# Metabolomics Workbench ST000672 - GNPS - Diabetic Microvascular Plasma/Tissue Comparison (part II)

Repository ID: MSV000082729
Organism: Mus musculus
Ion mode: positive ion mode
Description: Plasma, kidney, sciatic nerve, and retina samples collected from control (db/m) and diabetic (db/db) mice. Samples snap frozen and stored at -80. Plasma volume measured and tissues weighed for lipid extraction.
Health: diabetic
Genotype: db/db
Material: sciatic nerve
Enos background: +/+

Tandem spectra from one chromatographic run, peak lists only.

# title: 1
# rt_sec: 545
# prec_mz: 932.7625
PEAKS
932.771|27
894.699|3
874.716|100
873.709|15
845.692|2
185.078|2
184.074|8

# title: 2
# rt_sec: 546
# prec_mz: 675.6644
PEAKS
675.667|10
658.639|2
640.629|100
360.353|20

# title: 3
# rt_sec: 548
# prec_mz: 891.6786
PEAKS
891.683|100
874.757|15
872.711|6
856.746|76
838.736|4
602.523|25
601.520|11
600.506|8
590.454|10
576.506|21
575.504|11
574.490|22
573.487|11
504.345|10

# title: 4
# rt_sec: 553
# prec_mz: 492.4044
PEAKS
492.409|49
475.299|23
475.248|3
419.237|18
411.105|3
411.087|3
391.288|1
383.026|1
363.173|32
307.110|7
251.050|4
149.021|5
102.129|100
60.081|3

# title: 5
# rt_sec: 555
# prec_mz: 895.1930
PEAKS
895.192|18
892.833|5
859.765|4
836.620|74
835.617|100
712.627|41
711.624|80
690.646|10
689.642|24
184.074|4
146.982|11

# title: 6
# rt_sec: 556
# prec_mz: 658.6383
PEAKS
658.645|53
640.628|100
593.384|2
360.354|18
281.283|1

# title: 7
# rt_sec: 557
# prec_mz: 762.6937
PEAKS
745.631|19
601.518|52
575.502|19
573.487|91
547.471|21
545.454|14
519.441|11
517.424|11
493.422|7
491.410|98
489.392|10
465.394|100
463.377|48
184.073|9

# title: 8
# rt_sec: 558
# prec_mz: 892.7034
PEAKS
875.770|46
857.756|100
839.742|4
833.599|4
709.614|4
619.530|22
603.535|38
601.520|38
593.511|11
577.520|53
575.504|78
504.346|4
339.291|6
313.274|4

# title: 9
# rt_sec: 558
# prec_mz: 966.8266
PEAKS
966.825|62
949.775|1
948.823|100
931.811|2
931.768|6
894.692|2
603.534|3
576.582|2
566.571|2
548.542|23
532.545|2
530.530|6
401.292|2
264.268|9

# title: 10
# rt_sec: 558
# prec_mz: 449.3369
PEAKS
449.343|100
321.219|2
321.206|6
102.134|2
59.065|52

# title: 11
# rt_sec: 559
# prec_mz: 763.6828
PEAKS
746.638|36
602.519|63
576.506|100
574.492|95
548.474|78
518.430|34
492.413|70
491.412|34
490.398|90
489.393|44
468.415|42
466.397|94
465.395|58
464.381|38

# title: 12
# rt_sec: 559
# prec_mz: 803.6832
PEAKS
803.676|100
786.646|2
786.614|7
785.673|2
688.637|27
662.622|18
623.620|3
576.509|6
575.501|3
530.396|2
413.268|13
366.376|1
184.072|5
59.063|4

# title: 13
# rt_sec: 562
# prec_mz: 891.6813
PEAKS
891.674|45
874.751|51
856.747|69
620.532|36
618.514|100
617.513|46
602.522|100
601.521|42
592.503|79
591.497|53
578.523|63
577.520|36
576.506|68
575.501|36

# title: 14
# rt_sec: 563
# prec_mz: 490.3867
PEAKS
490.384|100
473.338|10
407.191|1
100.114|50
88.114|3
83.085|5
55.058|3

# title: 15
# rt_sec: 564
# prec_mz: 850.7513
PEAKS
833.722|10
833.699|6
832.735|9
815.655|9
799.629|7
591.487|9
578.519|17
577.500|100
576.506|14
575.495|7
563.502|11
563.469|6
551.469|38
535.508|5

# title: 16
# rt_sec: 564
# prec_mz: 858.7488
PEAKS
717.674|100
602.524|2
601.518|12
599.505|3
184.073|51

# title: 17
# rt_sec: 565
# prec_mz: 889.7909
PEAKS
872.737|100
854.732|27
618.515|28
616.501|57
615.499|25
602.520|17
592.498|25
590.482|53
589.482|23
578.523|25
577.516|16
576.506|38
575.501|17
574.491|18

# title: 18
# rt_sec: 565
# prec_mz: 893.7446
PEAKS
876.773|35
858.762|100
840.750|8
620.530|5
604.537|49
603.533|22
602.523|63
601.517|24
578.523|47
577.518|24
576.507|79
575.503|43
574.490|6
573.489|4

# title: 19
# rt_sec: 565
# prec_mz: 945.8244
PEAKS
928.792|6
910.793|23
887.721|100
886.716|5
872.705|39
858.690|63
844.679|37
800.673|4
782.633|5
717.682|10
628.534|5
601.534|3
491.366|3
184.073|17

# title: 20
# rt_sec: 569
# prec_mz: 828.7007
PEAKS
828.696|100
811.698|3
811.661|5
810.685|16
713.642|5
687.631|11
648.632|6
630.609|4
573.489|4
557.457|5
543.444|2
533.453|4
531.442|5
184.074|4

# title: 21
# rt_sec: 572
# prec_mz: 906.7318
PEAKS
889.777|9
889.688|12
871.773|100
853.767|8
633.505|9
615.533|52
607.497|7
603.539|23
601.520|12
591.534|11
589.519|42
587.500|10
577.520|38
575.504|7

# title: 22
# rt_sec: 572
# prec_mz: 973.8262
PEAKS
886.727|100
873.716|2
872.710|93
184.074|14

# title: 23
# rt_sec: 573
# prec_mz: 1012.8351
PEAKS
1012.841|100
640.617|2
612.594|8
594.583|5
577.525|5
551.504|11
549.484|2
429.323|3
427.307|23
409.291|2
401.288|4
391.285|2
313.274|9
265.254|2

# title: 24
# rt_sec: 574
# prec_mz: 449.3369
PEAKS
449.337|100
431.277|6
350.346|13
321.207|4
287.232|2
102.129|1
88.112|1
59.084|1
59.063|64

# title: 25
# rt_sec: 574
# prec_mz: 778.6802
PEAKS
778.683|100
760.742|5
743.621|26
603.532|4
575.501|9
561.484|6
547.474|6
519.442|5
507.438|10
505.429|6
481.426|6
479.406|9
473.327|7
221.048|5

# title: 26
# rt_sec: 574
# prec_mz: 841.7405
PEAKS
824.684|100
602.522|30
600.506|41
596.476|36
576.508|66
575.503|32
574.491|64
573.489|30
570.461|54
548.475|55
547.471|30
546.461|34
544.445|61
543.441|34

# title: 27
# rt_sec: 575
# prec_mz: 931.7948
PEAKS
931.798|89
873.714|100
872.710|6
871.627|2
844.677|42
634.555|1
632.537|1
184.073|11
59.063|2

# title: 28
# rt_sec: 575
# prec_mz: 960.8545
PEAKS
960.847|44
873.713|100
872.707|14
859.704|1
185.076|1
184.073|9
88.113|3

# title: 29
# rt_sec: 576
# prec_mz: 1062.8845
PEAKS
1062.880|100
1044.881|73
882.807|1
646.606|1
638.612|1
628.581|1
620.598|5
618.578|4
604.599|1
602.584|6
600.566|3
264.267|2

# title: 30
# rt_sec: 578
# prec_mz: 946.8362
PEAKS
911.804|55
888.734|100
859.697|72
845.687|66
801.683|30
783.647|17
629.553|35
603.538|20
601.520|59
503.411|16
501.392|15
493.393|18
491.376|22
184.073|20

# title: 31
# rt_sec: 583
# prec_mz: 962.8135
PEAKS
959.771|3
945.749|5
875.717|100
874.718|29
861.708|3
603.529|4
601.517|11
339.293|2
184.071|7
88.114|49

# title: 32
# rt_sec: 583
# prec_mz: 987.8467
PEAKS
900.737|100
899.723|1
886.722|61
872.706|19
184.073|8
88.113|1

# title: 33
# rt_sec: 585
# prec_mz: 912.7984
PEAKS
912.795|100
909.888|1
909.829|1
895.732|9
615.497|1
603.536|1
601.518|14
599.500|2
577.517|1
575.504|1
184.073|2
88.114|24

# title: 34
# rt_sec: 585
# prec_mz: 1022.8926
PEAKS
1022.888|62
1004.884|100
632.640|2
624.628|4
622.615|4
606.614|1
604.601|14
596.595|3
588.601|1
586.594|5
578.587|2
576.573|3
558.561|1
264.268|8

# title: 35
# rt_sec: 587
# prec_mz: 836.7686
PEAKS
836.760|100
834.101|1
819.711|3
777.586|1
605.548|9
577.518|74
563.468|2
551.505|3
549.487|5
88.114|34

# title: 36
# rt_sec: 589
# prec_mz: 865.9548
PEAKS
848.736|18
606.542|18
605.541|19
592.500|18
591.498|15
579.516|9
578.520|43
577.515|34
576.511|12
566.471|9
552.497|16
551.511|13
89.117|28
88.114|100

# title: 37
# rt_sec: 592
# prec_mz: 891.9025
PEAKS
888.969|5
874.763|23
618.516|26
617.514|15
604.535|16
603.541|8
592.505|15
578.519|51
577.519|30
576.501|19
575.499|13
116.144|5
89.117|30
88.114|100

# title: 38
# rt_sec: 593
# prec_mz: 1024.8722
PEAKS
1021.668|4
1006.891|24
652.661|8
624.626|100
606.617|52
596.592|15
581.551|28
578.576|5
563.538|53
427.302|7
401.289|5
339.289|4
313.273|35
284.296|4

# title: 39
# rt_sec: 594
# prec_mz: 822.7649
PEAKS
805.709|21
577.508|70
576.500|70
575.496|26
551.494|94
550.491|89
549.479|100
548.475|66
547.471|26
525.474|26
524.472|30
523.459|49
522.457|33
521.451|15

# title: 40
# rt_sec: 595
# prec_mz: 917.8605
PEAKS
900.773|7
900.744|5
830.668|9
816.647|6
689.658|3
618.514|15
617.515|6
604.530|26
603.530|12
602.520|13
116.144|5
102.128|4
89.117|24
88.113|100

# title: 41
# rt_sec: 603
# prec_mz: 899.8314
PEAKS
896.902|5
882.753|90
881.744|4
864.743|10
604.528|26
603.525|29
602.517|100
601.512|82
600.503|83
599.498|54
598.489|14
597.482|3
339.287|3
263.235|4

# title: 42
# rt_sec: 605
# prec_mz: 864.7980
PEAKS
864.795|100
847.736|1
804.703|1
605.549|2
601.534|1
599.500|1
579.536|1
577.524|2
577.503|1
576.508|1
551.510|1
550.474|1
548.468|1
88.114|23

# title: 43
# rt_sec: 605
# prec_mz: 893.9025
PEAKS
890.854|9
878.725|14
806.584|4
619.446|4
604.527|5
578.528|13
577.522|10
90.122|5
89.117|29
88.113|100

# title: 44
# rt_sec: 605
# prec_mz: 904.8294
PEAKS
904.826|100
624.506|1
601.515|1
599.499|1
102.129|55
100.114|1
88.114|1
60.084|1

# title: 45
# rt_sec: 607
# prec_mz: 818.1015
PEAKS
633.579|18
339.280|18
185.075|16
184.073|100
125.004|13

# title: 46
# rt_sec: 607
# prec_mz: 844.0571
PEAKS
659.595|7
579.534|2
577.516|6
575.491|2
573.488|7
573.470|1
571.457|4
547.453|2
546.462|1
531.508|2
185.076|2
184.074|100
125.005|5

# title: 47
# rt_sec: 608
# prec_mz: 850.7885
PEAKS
833.737|22
605.532|12
604.529|14
579.516|53
578.512|75
577.506|100
576.500|86
575.493|47
574.488|15
553.499|32
552.497|51
551.492|57
550.486|42
549.479|23

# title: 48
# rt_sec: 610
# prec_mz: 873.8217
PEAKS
870.983|9
856.743|98
838.735|17
602.519|70
601.517|51
600.505|77
599.501|54
578.518|23
577.517|15
576.504|100
575.500|80
574.489|70
573.485|53
263.238|11

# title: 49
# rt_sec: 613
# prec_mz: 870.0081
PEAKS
866.927|31
855.726|17
851.843|10
604.513|17
599.510|29
598.481|34
597.481|26
596.447|30
587.513|34
574.491|13
573.488|56
513.457|12
184.077|100
88.113|26

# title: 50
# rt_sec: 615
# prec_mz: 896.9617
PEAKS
893.899|2
879.740|16
623.502|55
601.516|2
599.500|6
597.485|2
577.516|3
575.501|2
551.502|100
313.273|5
311.236|8
293.226|4
239.237|2
227.178|1

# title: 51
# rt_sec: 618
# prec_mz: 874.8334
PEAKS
871.990|5
857.754|34
839.746|5
603.529|65
601.514|72
577.513|61
577.071|4
576.506|2
575.499|100
573.485|5
339.289|5
313.273|3
265.252|6
263.237|6

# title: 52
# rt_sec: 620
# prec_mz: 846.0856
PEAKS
661.604|11
575.502|25
563.494|13
549.484|13
185.075|26
184.074|100

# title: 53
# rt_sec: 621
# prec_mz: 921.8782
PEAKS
918.909|6
918.812|4
886.723|4
861.780|4
116.144|4
102.129|6
90.124|5
89.117|34
88.113|100

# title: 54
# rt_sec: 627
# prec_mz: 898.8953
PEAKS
895.889|2
881.747|49
863.743|5
625.519|6
603.530|15
601.517|100
599.501|83
597.487|3
577.521|8
575.501|2
551.500|2
263.234|2
184.073|9

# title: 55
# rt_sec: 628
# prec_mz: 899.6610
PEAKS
882.759|31
881.747|3
864.757|4
626.518|4
604.539|13
603.524|11
602.520|100
601.518|44
600.507|53
599.502|30
578.520|5
577.519|5
551.508|3
184.073|6

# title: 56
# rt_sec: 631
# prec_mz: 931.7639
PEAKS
931.758|100
914.842|2
873.705|3
844.676|14
634.572|2
633.557|3
632.568|4
631.564|5
630.551|3
605.548|2
604.529|4
603.524|5
577.524|5
577.496|2

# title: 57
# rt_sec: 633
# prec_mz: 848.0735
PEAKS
760.596|71
760.559|30
577.531|21
576.503|100
576.484|29
575.527|16
575.508|52
574.490|76
573.499|65
552.504|20
550.483|45
547.460|61
339.297|16
313.286|31

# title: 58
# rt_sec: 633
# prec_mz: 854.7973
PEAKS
854.794|100
608.560|1
607.562|1
581.528|20
580.525|37
579.524|24
578.524|7
577.515|1
555.514|5
554.514|12
553.508|9
552.504|6
551.508|1
550.492|1

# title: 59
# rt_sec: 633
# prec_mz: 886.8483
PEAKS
876.816|5
876.782|3
868.778|15
605.550|13
604.536|100
603.533|64
602.517|6
601.512|6
587.508|5
579.523|5
577.517|24
575.501|13
339.288|7
184.072|28

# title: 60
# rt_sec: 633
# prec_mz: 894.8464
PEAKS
894.850|100
835.615|21
835.591|14
834.784|5
711.624|13
689.655|15
612.545|5
606.540|4
594.525|4
578.523|33
577.497|10
552.501|11
184.073|12
88.114|26

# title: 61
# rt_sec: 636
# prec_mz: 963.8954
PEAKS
963.896|100
881.754|15
876.728|1
577.505|1
116.146|1
103.133|5
102.128|18
88.116|1

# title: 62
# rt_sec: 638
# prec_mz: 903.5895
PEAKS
900.933|6
886.792|37
868.783|6
630.553|12
629.549|6
606.551|55
605.549|54
604.535|94
603.532|100
602.521|62
601.517|59
576.506|6
265.253|5
263.238|5

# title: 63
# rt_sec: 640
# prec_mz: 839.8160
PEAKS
837.129|2
766.766|2
766.739|2
594.563|2
593.547|3
580.534|8
579.540|4
566.523|100
565.519|50
552.507|51
551.498|27
538.493|11
537.483|6
239.240|2

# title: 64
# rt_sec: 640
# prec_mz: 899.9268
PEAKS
896.873|3
882.762|56
881.783|4
864.751|4
617.549|12
604.537|13
603.535|9
602.521|100
601.515|52
600.504|71
599.502|35
576.511|3
263.239|3
184.075|8

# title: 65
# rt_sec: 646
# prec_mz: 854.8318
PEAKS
781.759|1
581.540|100
580.537|89
579.534|24
553.508|55
552.507|50
551.501|19
239.237|1

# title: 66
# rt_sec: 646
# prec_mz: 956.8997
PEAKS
953.797|4
939.842|29
921.830|3
685.603|6
659.595|74
657.581|100
655.561|3
631.562|17
629.548|37
627.542|3
603.535|18
601.519|57
575.501|3
573.487|5

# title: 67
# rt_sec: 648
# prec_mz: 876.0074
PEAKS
872.990|2
858.757|19
840.759|3
788.614|4
690.641|5
604.536|24
603.535|11
602.520|84
601.518|38
578.520|61
577.518|34
576.505|100
575.502|53
184.072|5

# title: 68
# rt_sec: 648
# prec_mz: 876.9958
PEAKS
874.003|1
859.766|4
605.546|5
603.532|70
602.522|3
579.531|9
578.521|3
577.517|100
576.505|4
575.502|12
265.253|2

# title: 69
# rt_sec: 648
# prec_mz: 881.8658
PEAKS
878.992|2
864.799|3
608.560|81
607.556|85
606.552|42
605.548|9
582.543|51
581.540|66
580.530|100
579.525|92
578.521|46
577.518|12
552.503|4
551.502|2

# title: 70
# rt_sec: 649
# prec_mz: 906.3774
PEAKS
888.809|4
633.574|3
632.569|8
631.565|3
609.571|3
608.569|12
607.558|31
606.552|100
605.546|64
604.537|78
603.534|38
578.522|5
577.517|3
576.507|3

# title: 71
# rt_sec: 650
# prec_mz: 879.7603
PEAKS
876.998|3
862.791|4
608.564|3
607.565|1
606.551|100
605.548|57
580.535|78
579.532|50
578.521|96
577.517|61
552.504|2
551.502|1
265.252|2
239.238|1

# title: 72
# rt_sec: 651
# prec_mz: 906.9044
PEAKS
889.810|11
633.574|19
632.568|10
609.570|21
608.569|19
607.555|94
606.551|87
605.541|100
604.536|78
603.533|31
579.525|7
578.521|6
577.514|13
576.505|6

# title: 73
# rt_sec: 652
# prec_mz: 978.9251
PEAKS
978.925|100
943.827|1
918.745|1
910.781|1
909.782|1
606.547|1
605.551|1
603.526|1
184.072|1
103.132|2
102.128|11
89.117|1
88.114|4

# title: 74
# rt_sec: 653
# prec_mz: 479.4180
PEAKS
338.278|2
89.117|22
88.113|100

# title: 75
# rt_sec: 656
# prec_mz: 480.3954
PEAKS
480.392|9
462.300|1
339.289|100
338.216|1
308.295|2
265.251|1
135.118|1
89.116|5
88.113|12

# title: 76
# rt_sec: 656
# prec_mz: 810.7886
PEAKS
810.787|30
793.769|9
792.665|16
751.522|3
648.623|2
630.615|9
627.524|2
612.608|3
565.560|6
551.504|13
537.523|100
509.489|2
264.268|5
184.071|3

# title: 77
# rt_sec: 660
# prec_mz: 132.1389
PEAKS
132.138|100
115.137|4
114.129|5
100.113|5
90.092|4
86.098|85
74.063|2
72.082|3
58.069|11

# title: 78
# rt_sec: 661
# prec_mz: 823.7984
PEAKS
806.724|2
750.738|3
750.703|9
748.320|2
736.581|2
578.527|26
577.525|16
552.506|36
551.500|17
550.544|3
550.491|100
549.487|50
524.477|17
523.472|12

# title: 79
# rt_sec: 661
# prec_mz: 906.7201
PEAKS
903.947|4
889.819|5
635.597|3
633.580|39
607.563|69
606.561|1
605.548|100
603.617|2
579.534|6
577.518|35
549.488|3
341.306|2
267.269|2
265.253|3

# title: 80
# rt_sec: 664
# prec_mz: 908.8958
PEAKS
891.821|8
637.603|2
635.586|19
634.583|14
633.577|3
609.570|51
608.568|39
607.557|100
606.552|81
605.550|23
579.526|14
578.521|11
577.516|4
561.558|18

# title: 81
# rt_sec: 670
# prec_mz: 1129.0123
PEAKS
1129.006|100
1111.977|3
857.754|2
855.740|51
837.731|3
831.745|2
829.718|11
603.534|6
601.519|6
599.502|11
577.518|14
575.501|14
573.487|15
551.505|2

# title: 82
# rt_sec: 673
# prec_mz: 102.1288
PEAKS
102.130|100
84.084|1
74.099|9
72.084|3
60.085|38
60.048|54
59.903|1
58.068|15
57.891|1
57.074|2
53.006|1

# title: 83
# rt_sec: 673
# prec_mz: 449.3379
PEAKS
449.335|100
286.239|9
279.169|2
102.141|10
102.133|1
102.124|7
88.114|6
59.063|64

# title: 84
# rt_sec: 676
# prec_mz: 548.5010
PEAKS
531.483|22
475.411|100
473.924|5
419.355|94
317.107|6
305.146|4
167.071|26
163.117|4
163.105|7
149.066|17
149.057|22
107.050|26
102.130|16
88.114|23

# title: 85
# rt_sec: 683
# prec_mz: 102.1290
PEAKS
102.129|100
84.085|1
74.099|9
72.083|3
60.084|46
60.048|40
59.900|1
58.068|13
57.892|1
57.073|1
53.007|1

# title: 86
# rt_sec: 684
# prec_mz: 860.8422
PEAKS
860.833|100
675.631|12
601.516|3
589.589|15
589.519|4
587.578|14
587.504|6
575.503|10
563.573|36
563.502|10
561.560|32
561.487|7
559.543|7
184.073|5

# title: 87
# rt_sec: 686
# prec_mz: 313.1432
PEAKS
313.143|50
296.194|25
269.031|4
236.003|6
226.102|4
205.083|31
187.032|6
187.025|4
161.128|5
149.023|100
98.980|5
91.055|80
88.111|3
65.040|4

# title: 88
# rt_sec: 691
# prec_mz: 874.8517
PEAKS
871.985|2
857.757|15
839.746|2
689.641|23
603.533|26
601.518|80
577.518|68
576.506|3
575.575|3
575.502|100
573.487|3
265.252|2
263.237|2
184.073|9

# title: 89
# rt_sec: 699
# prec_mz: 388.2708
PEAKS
371.327|30
371.312|100
371.234|74
371.217|47
371.111|66
355.085|26
328.112|23
328.085|51
266.999|31
133.108|18
133.087|25
129.053|57
102.129|39
88.113|84

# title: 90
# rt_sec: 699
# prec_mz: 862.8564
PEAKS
862.854|100
761.584|10
603.539|12
591.607|51
591.536|9
589.593|35
589.519|25
577.520|19
575.503|15
565.516|9
563.575|51
563.501|33
561.563|8
533.532|7

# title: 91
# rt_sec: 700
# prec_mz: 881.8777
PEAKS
881.874|100
879.064|2
878.932|1
808.791|17
752.727|1
742.739|1
625.514|2
599.500|2
577.515|1
